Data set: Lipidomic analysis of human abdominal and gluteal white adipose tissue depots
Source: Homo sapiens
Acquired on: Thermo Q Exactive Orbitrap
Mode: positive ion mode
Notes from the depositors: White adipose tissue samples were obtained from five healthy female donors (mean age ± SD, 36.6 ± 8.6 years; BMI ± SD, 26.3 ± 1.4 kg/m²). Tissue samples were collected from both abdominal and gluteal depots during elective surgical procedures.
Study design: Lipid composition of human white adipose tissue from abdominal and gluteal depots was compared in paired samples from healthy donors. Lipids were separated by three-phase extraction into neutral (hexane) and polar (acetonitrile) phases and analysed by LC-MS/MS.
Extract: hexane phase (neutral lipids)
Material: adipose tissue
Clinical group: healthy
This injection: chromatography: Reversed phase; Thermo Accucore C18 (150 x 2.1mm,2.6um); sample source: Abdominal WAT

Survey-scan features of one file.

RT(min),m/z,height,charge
19.96,311.2223,4.3e5,-
19.96,371.3164,4.2e5,-
20.01,855.6866,1.6e6,1
20.01,785.7326,1.6e6,-
20.01,752.7162,1.0e6,1
20.01,907.7020,9.6e5,-
20.01,943.7202,9.1e5,-
20.01,589.5200,5.6e5,-
20.01,279.2324,5.1e5,-
20.05,834.8228,1.0e6,-
20.05,778.7316,9.7e5,-
20.05,868.6905,9.5e5,-
20.05,971.7365,8.3e5,-
20.05,819.7310,7.7e5,-
20.05,805.7486,5.7e5,-
20.05,959.7321,4.7e5,-
20.05,332.3315,3.6e5,-
20.09,563.5042,1.4e6,-
20.09,942.8143,9.3e5,1
20.09,561.4893,8.2e5,-
20.09,917.6980,7.8e5,-
20.09,804.7440,6.7e5,-
20.09,312.3629,6.2e5,-
20.09,918.8062,4.2e5,-
20.09,766.6950,4.2e5,-
20.09,327.0087,4.0e5,-
20.09,267.1959,3.7e5,-
20.09,452.3960,3.6e5,-
20.14,535.4733,1.4e6,1
20.14,933.7146,1.1e6,1
20.14,509.4575,1.1e6,-
20.14,395.3640,1.1e6,-
20.14,906.7947,1.1e6,-
20.14,564.5074,9.5e5,-
20.14,917.7580,7.6e5,-
20.14,843.7471,7.3e5,-
20.14,269.2116,5.6e5,-
20.14,732.6014,5.3e5,-
20.14,968.8256,4.6e5,-
20.14,602.5240,4.4e5,-
20.14,313.1440,4.2e5,-
20.14,293.2117,3.7e5,-
20.14,327.2532,3.5e5,-
20.14,540.4483,2.5e5,-
20.18,829.6674,1.3e6,1
20.18,663.4549,5.6e5,1
20.18,964.8302,4.9e5,-
20.18,684.4908,4.4e5,-
20.18,474.3071,4.2e5,-
20.18,1000.8311,4.0e5,-
20.18,468.3909,3.9e5,-
20.18,517.4300,3.4e5,-
20.18,286.2384,3.3e5,-
20.22,997.7436,1.2e6,1
20.22,962.8188,9.8e5,-
20.22,892.7933,5.9e5,-
20.22,279.1597,5.0e5,-
20.22,297.2430,3.9e5,-
20.22,368.4256,3.3e5,-
20.27,537.4891,1.1e6,-
20.27,916.7949,1.0e6,1
20.27,929.8107,6.1e5,-
20.27,921.7163,5.4e5,-
20.31,940.8260,9.0e5,-
20.31,272.2589,6.2e5,-
20.31,394.3532,2.8e5,-
20.36,438.3797,5.9e5,-
20.44,930.8389,1.2e6,-
20.49,849.5651,1.0e6,-
20.57,551.4973,1.3e6,-
20.70,873.9511,1.5e6,-
20.70,822.6294,1.2e6,-
20.75,805.7270,1.2e6,-
20.75,843.6870,1.2e6,-
20.79,976.8336,1.4e6,1
20.84,850.8625,1.7e6,-
20.84,901.8783,1.2e6,-
20.84,313.2742,1.1e6,-
20.84,547.4736,7.5e5,-
20.88,263.2375,4.1e5,-
20.92,464.3590,5.2e5,-
20.97,817.6708,1.0e6,1
20.97,831.7644,9.3e5,-
20.97,921.7216,8.4e5,1
20.97,495.4421,7.9e5,-
20.97,970.8439,6.3e5,-
21.01,907.7994,1.5e6,-
21.01,438.3799,6.0e5,-
21.01,327.2538,3.2e5,-
21.05,612.5579,6.3e5,-
21.05,269.2117,5.4e5,-
21.05,295.2274,4.7e5,-
21.05,584.5270,2.8e5,-
21.10,589.5201,1.6e6,1
21.10,884.8072,9.3e5,-
21.10,947.7338,7.6e5,-
21.10,535.5100,7.3e5,-
21.10,516.4273,6.8e5,-
21.10,565.5193,4.9e5,-
21.10,488.3957,4.7e5,-
21.10,870.7906,4.7e5,-
21.14,919.7722,1.3e6,1
21.14,818.7618,6.8e5,-
21.14,1004.8631,6.7e5,-
21.14,267.1958,4.6e5,-
21.14,279.2324,4.5e5,-
21.14,1002.8508,4.3e5,-
21.14,628.5525,4.3e5,-
21.14,965.8378,4.1e5,-
21.14,419.2481,4.1e5,-
21.14,329.0059,2.6e5,-
21.18,361.2228,1.6e6,-
21.18,889.8966,1.5e6,-
21.18,929.7586,1.1e6,-
21.18,482.4063,4.7e5,-
21.18,981.8624,3.4e5,-
21.23,889.7152,1.4e6,-
21.23,957.7883,1.2e6,1
21.23,591.5363,9.0e5,-
21.23,844.7756,8.6e5,-
21.23,794.7238,8.3e5,1
21.23,961.7454,7.7e5,-
21.23,944.8275,5.9e5,-
21.23,663.4555,5.7e5,1
21.23,966.8480,5.5e5,-
21.23,313.1440,4.6e5,-
21.23,526.4324,4.1e5,-
21.27,910.8173,1.6e6,-
21.27,640.4650,6.6e5,-
21.27,378.2494,4.4e5,-
21.27,311.2224,4.3e5,-
21.27,368.4260,2.4e5,-
21.36,901.9495,1.4e6,-
21.36,887.8013,1.2e6,-
21.40,933.7916,1.4e6,-
21.45,508.3858,5.3e5,-
21.49,883.7980,1.4e6,-
21.53,339.2901,6.1e5,-
21.58,875.9658,1.5e6,-
21.62,877.9713,1.2e6,-
21.71,899.7371,6.9e5,-
21.75,601.5201,1.4e6,-
21.75,903.9405,1.2e6,-
21.79,605.5514,1.5e6,1
21.79,851.6096,1.3e6,-
21.79,850.9913,1.3e6,-
21.79,851.9471,9.5e5,-
21.84,849.9871,1.0e6,-
21.84,922.8439,6.5e5,-
21.92,884.7670,1.4e6,-
21.92,923.7336,1.0e6,1
21.92,936.8378,6.2e5,-
21.92,508.3858,5.6e5,-
21.92,263.2375,3.8e5,-
21.97,949.7445,1.1e6,1
21.97,847.7617,6.7e5,-
21.97,934.7921,5.7e5,-
21.97,907.8367,5.0e5,-
22.01,378.2494,5.9e5,-
22.05,978.8506,1.5e6,1
22.05,940.8335,1.1e6,1
22.05,664.4591,4.6e5,-
22.05,976.7649,3.3e5,-
22.10,867.7456,1.5e6,1
22.10,817.7641,4.4e5,-
22.10,795.7275,4.1e5,-
22.10,837.7358,3.5e5,-
22.14,959.8052,7.9e5,-
22.14,960.8079,7.9e5,-
22.14,1006.8811,7.2e5,1
22.14,589.5206,5.9e5,-
22.14,640.4651,4.7e5,-
22.14,617.5521,4.1e5,-
22.19,563.5406,1.4e6,1
22.19,972.8598,8.4e5,1
22.19,968.8631,8.1e5,1
22.19,535.5100,8.1e5,1
22.19,840.7551,5.0e5,-
22.19,396.3677,3.4e5,-
22.19,383.2051,3.2e5,-
22.19,251.2010,2.8e5,-
22.23,820.7404,1.2e6,1
22.23,813.7330,1.1e6,1
22.23,791.7514,6.9e5,1
22.23,509.4944,6.4e5,-
22.23,628.5526,4.7e5,-
22.23,859.7153,4.2e5,-
22.23,626.5368,2.5e5,-
22.27,872.8086,1.4e6,-
22.27,841.7308,1.1e6,1
22.27,796.7415,1.1e6,1
22.27,537.4897,6.3e5,-
22.27,552.4119,5.8e5,-
22.27,794.7622,5.5e5,-
22.27,684.4908,3.1e5,-
22.27,809.7458,2.6e5,-
22.27,343.2962,1.5e5,-
22.32,937.7433,1.5e6,1
22.32,563.5042,8.9e5,1
22.32,866.7214,6.1e5,-
22.32,297.2430,5.6e5,-
22.32,517.4306,3.7e5,-
22.32,251.0473,3.0e5,-
22.32,766.6572,2.3e5,-
22.36,447.2791,5.0e5,-
22.36,305.3039,4.0e5,-
22.36,496.4224,4.0e5,-
22.36,680.4816,3.3e5,-
22.36,309.2070,1.6e5,-
22.40,930.7243,1.7e6,-
22.40,820.7769,1.6e6,1
22.40,537.5247,1.2e6,1
22.40,970.8829,7.9e5,-
22.40,931.0017,7.6e5,-
22.40,371.3166,5.4e5,-
22.40,526.4327,4.9e5,-
22.40,327.0087,3.8e5,-
22.40,368.4257,3.3e5,-
22.40,332.3317,3.3e5,-
22.40,544.4590,3.1e5,-
22.40,752.6392,2.3e5,-
22.40,510.4985,2.0e5,-
22.45,822.7923,1.2e6,1
22.45,971.8856,8.2e5,-
22.45,259.1544,3.1e5,-
22.45,291.2536,2.3e5,-
22.45,556.4426,2.3e5,-
22.45,502.3747,2.2e5,-
22.49,848.8075,1.5e6,1
22.49,1008.8939,8.2e5,-
22.49,279.1598,5.5e5,-
22.49,329.0058,3.6e5,-
22.53,927.7673,1.2e6,1
22.53,284.3318,3.2e5,-
22.58,905.9845,1.4e6,-
22.58,354.2855,2.7e5,-
22.62,977.8968,7.6e5,-
22.67,464.3592,4.4e5,-
22.67,586.5410,2.6e5,-
22.71,438.3800,5.8e5,-
22.71,613.5601,4.1e5,-
22.71,399.2517,3.3e5,-
22.75,362.2263,4.4e5,-
22.75,684.4913,4.1e5,-
22.80,601.5198,3.7e5,-
22.84,863.7951,1.2e6,-
22.84,894.1900,5.4e5,-
22.89,879.6816,1.5e6,-
22.93,878.6537,1.1e6,3
22.93,610.5422,4.6e5,-
22.97,839.7498,7.2e5,-
22.97,608.5710,3.4e5,-
23.02,971.8861,1.1e6,-
23.02,575.5039,7.5e5,-
23.02,589.5560,6.9e5,-
23.02,796.7754,6.5e5,-
23.02,1019.7439,6.3e5,-
23.02,592.5398,5.0e5,-
23.02,968.7478,4.7e5,-
23.06,845.7997,8.4e5,-
23.06,941.7278,4.5e5,-
23.06,847.7959,2.2e5,-
23.11,852.9132,1.4e6,-
23.11,852.9376,8.3e5,-
23.11,638.5732,6.1e5,-
23.11,865.7660,4.5e5,-
23.11,586.5422,2.7e5,-
23.11,674.4118,1.9e5,-
23.15,854.7244,7.9e5,-
23.15,942.7372,7.5e5,1
23.15,854.7406,5.8e5,-
23.15,924.8546,4.8e5,-
23.15,1153.0119,4.6e5,1
23.15,1126.9955,4.2e5,-
23.15,354.2856,3.1e5,-
23.19,895.7736,9.9e5,1
23.19,313.2741,7.5e5,-
23.19,915.7171,6.6e5,1
23.19,918.9445,6.3e5,1
23.19,523.4736,5.5e5,-
23.19,993.7303,5.4e5,1
23.19,991.7913,5.3e5,1
23.19,795.7267,5.0e5,-
23.19,813.7326,4.9e5,-
23.19,846.7962,4.7e5,-
23.19,552.4121,4.6e5,-
23.19,530.4064,2.2e5,-
23.24,874.8247,1.7e6,1
23.24,591.5718,6.8e5,1
23.24,1036.9275,6.6e5,1
23.24,980.8642,6.4e5,-
23.24,942.8491,3.7e5,1
23.24,900.8394,3.4e5,-
23.24,1100.9784,3.3e5,-
23.24,681.4848,1.9e5,-
23.28,395.3644,1.1e6,-
23.28,538.5284,8.6e5,1
23.28,949.8201,7.0e5,1
23.28,939.7765,6.8e5,-
23.28,565.5206,6.5e5,-
23.28,1009.8983,5.6e5,-
23.28,594.5547,4.7e5,-
23.28,891.7837,2.7e5,-
23.28,808.7389,2.4e5,-
23.28,597.4415,2.0e5,-
23.28,265.1802,1.8e5,-
23.32,516.4274,1.1e6,-
23.32,959.7826,8.0e5,-
23.32,980.8138,8.0e5,-
23.32,1031.8241,7.0e5,1
23.32,826.7790,5.9e5,-
23.32,887.7472,5.3e5,1
23.32,959.8025,5.1e5,-
23.32,959.9662,4.9e5,-
23.32,659.5982,4.5e5,-
23.32,447.2794,4.5e5,-
23.32,464.3593,3.5e5,-
23.32,961.8175,3.0e5,-
23.32,368.4257,2.6e5,-
23.32,1021.7948,2.4e5,-
23.32,277.2167,2.1e5,-
23.32,759.2236,1.8e5,-
23.32,550.4919,1.7e5,-
23.37,869.7580,1.5e6,1
23.37,965.7766,1.3e6,1
23.37,591.5362,8.7e5,-
23.37,593.5513,6.7e5,-
23.37,797.7431,5.4e5,-
23.37,955.7483,4.0e5,1
23.37,259.1542,3.8e5,-
23.37,619.5675,3.7e5,-
23.37,834.7557,2.8e5,-
23.37,614.4840,2.7e5,-
23.37,982.7682,2.5e5,-
23.37,584.4745,2.4e5,-
23.37,829.7254,2.2e5,-
23.37,830.7300,1.9e5,-
23.37,257.1904,1.8e5,-
23.37,563.5053,1.8e5,-
23.41,430.9147,7.3e5,-
23.41,565.5555,7.0e5,-
23.41,468.3908,4.9e5,-
23.41,855.7440,4.0e5,1
23.41,419.2481,3.7e5,-
23.41,1101.7524,2.6e5,-
23.41,634.8768,2.3e5,-
23.41,371.1634,1.7e5,-
23.41,370.1294,1.6e5,-
23.45,940.8694,1.6e6,1
23.45,881.7582,7.4e5,-
23.45,483.4092,2.4e5,-
23.45,294.9394,2.2e5,-
23.45,660.6025,2.0e5,-
23.45,531.4093,1.9e5,-
23.45,296.2306,1.7e5,-
23.50,362.2261,3.5e5,-
23.50,766.6937,2.4e5,-
23.50,429.3738,2.3e5,-
23.50,902.8576,2.2e5,-
23.50,514.4116,2.0e5,-
23.54,793.7636,9.6e5,1
23.54,631.5669,9.2e5,1
23.54,1004.9184,5.6e5,1
23.54,836.7714,4.4e5,-
23.54,879.7463,3.2e5,-
23.54,618.3498,3.2e5,-
23.54,496.4222,3.2e5,-
23.54,728.5174,2.2e5,-
23.54,819.7268,2.0e5,-
23.54,1133.9658,2.0e5,-
23.54,342.3735,2.0e5,-
23.54,798.7465,1.8e5,-
23.54,516.3908,1.7e5,-
23.54,283.2272,1.1e5,-
23.59,876.8394,1.4e6,1
23.59,796.7403,8.9e5,-
23.59,1073.7912,8.7e5,1
23.59,995.7835,8.5e5,-
23.59,1022.7930,8.0e5,-
23.59,1156.0303,7.1e5,-
23.59,1102.9962,6.6e5,-
23.59,1141.7895,6.2e5,1
23.59,544.4587,5.1e5,-
23.59,1131.7562,2.9e5,-
23.59,642.5306,2.1e5,-
23.59,835.7596,1.8e5,-
23.59,740.6770,1.6e5,-
23.59,644.4956,1.6e5,-
23.59,335.1255,1.5e5,-
23.63,633.5831,1.7e6,1
23.63,1130.0165,7.0e5,-
23.63,847.7603,6.2e5,-
23.63,482.4064,5.6e5,-
23.63,1182.0473,3.3e5,-
23.63,989.9331,2.6e5,-
23.63,844.7410,2.4e5,-
23.63,1064.7688,2.3e5,-
23.63,312.2536,1.5e5,-
23.63,864.7663,1.5e5,-
23.67,603.5353,1.3e6,1
